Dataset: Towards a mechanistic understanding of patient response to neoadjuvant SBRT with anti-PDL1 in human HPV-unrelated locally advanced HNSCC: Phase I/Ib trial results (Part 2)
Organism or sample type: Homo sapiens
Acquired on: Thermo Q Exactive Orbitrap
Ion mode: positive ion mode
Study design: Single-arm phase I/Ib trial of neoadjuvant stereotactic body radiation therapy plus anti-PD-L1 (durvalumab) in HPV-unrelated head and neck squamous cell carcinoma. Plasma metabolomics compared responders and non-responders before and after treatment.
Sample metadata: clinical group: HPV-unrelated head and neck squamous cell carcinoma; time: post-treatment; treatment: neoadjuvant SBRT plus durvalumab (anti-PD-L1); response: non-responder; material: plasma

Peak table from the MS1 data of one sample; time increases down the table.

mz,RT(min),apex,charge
106.520,1.02,3.4e4,-
126.091,1.02,3.4e4,-
326.937,1.02,3.3e4,-
127.075,1.03,6.0e4,-
127.123,1.03,5.7e4,-
143.107,1.03,3.9e4,-
236.957,1.03,8.1e4,-
81.520,1.03,7.1e4,-
158.117,1.03,6.4e4,-
176.013,1.04,1.1e5,-
101.012,1.04,7.0e4,-
493.965,1.04,6.1e4,-
352.046,1.04,3.1e4,-
348.013,1.04,1.5e5,-
355.024,1.04,1.2e5,-
492.967,1.04,5.9e4,-
141.102,1.04,5.5e4,-
138.480,1.04,5.3e4,-
70.013,1.04,4.0e4,-
353.034,1.04,3.7e4,-
213.983,1.04,3.6e4,-
201.976,1.04,3.2e4,-
127.039,1.04,3.1e4,-
194.117,1.05,1.1e5,-
103.095,1.05,9.6e4,-
477.104,1.05,6.9e4,-
92.071,1.05,4.0e4,-
97.040,1.05,3.1e4,-
172.977,1.05,2.2e5,-
159.083,1.05,4.3e4,-
483.981,1.05,4.0e4,-
138.980,1.05,4.0e4,-
101.011,1.05,3.8e4,-
81.053,1.06,1.6e5,-
153.936,1.06,4.3e4,-
307.082,1.06,3.6e4,-
88.004,1.07,3.8e4,-
363.036,1.07,2.3e5,-
181.026,1.07,2.2e5,-
372.022,1.07,2.0e5,-
385.991,1.07,1.5e5,-
154.050,1.07,7.5e4,-
198.052,1.07,6.2e4,-
303.921,1.07,4.7e4,-
355.042,1.07,4.5e4,-
139.087,1.07,4.4e4,-
101.096,1.07,4.1e4,-
389.972,1.07,2.9e4,-
144.138,1.08,1.1e5,-
226.083,1.08,6.2e4,-
162.058,1.08,5.9e4,-
111.092,1.08,5.3e4,-
198.017,1.08,4.9e4,-
339.038,1.08,4.2e4,-
199.169,1.08,4.1e4,-
358.996,1.08,4.0e4,-
200.996,1.08,2.6e4,-
88.039,1.08,1.3e5,-
224.128,1.09,9.6e4,-
368.994,1.09,7.7e4,-
109.022,1.09,4.3e4,-
137.096,1.09,3.8e4,-
389.989,1.09,3.7e4,-
124.039,1.09,3.6e4,-
292.010,1.09,3.4e4,-
135.926,1.09,3.2e4,-
340.020,1.09,3.1e4,-
218.138,1.09,2.2e5,-
99.044,1.09,1.1e5,-
234.133,1.09,3.5e4,-
85.078,1.09,3.4e4,-
136.062,1.09,2.8e4,-
196.024,1.10,4.3e4,-
339.011,1.10,2.6e4,-
124.977,1.12,4.4e4,-
69.070,1.12,3.2e4,-
101.011,1.13,3.2e4,-
235.169,1.13,2.9e4,-
101.509,1.13,1.2e5,-
237.954,1.13,8.1e4,-
692.018,1.13,4.5e4,-
370.024,1.14,1.4e5,-
388.046,1.14,7.7e4,-
305.018,1.14,7.3e4,-
335.018,1.14,6.5e4,-
187.126,1.14,5.6e4,-
145.035,1.14,5.5e4,-
146.081,1.14,4.3e4,-
142.086,1.14,3.6e4,-
153.936,1.14,3.3e4,-
181.122,1.14,2.9e4,-
223.096,1.14,2.8e4,-
258.029,1.14,2.8e4,-
102.535,1.14,2.6e4,-
397.071,1.16,6.8e4,-
176.128,1.16,3.5e4,-
130.008,1.16,2.7e5,-
125.107,1.16,1.9e5,-
133.930,1.16,1.2e5,-
201.008,1.16,1.1e5,-
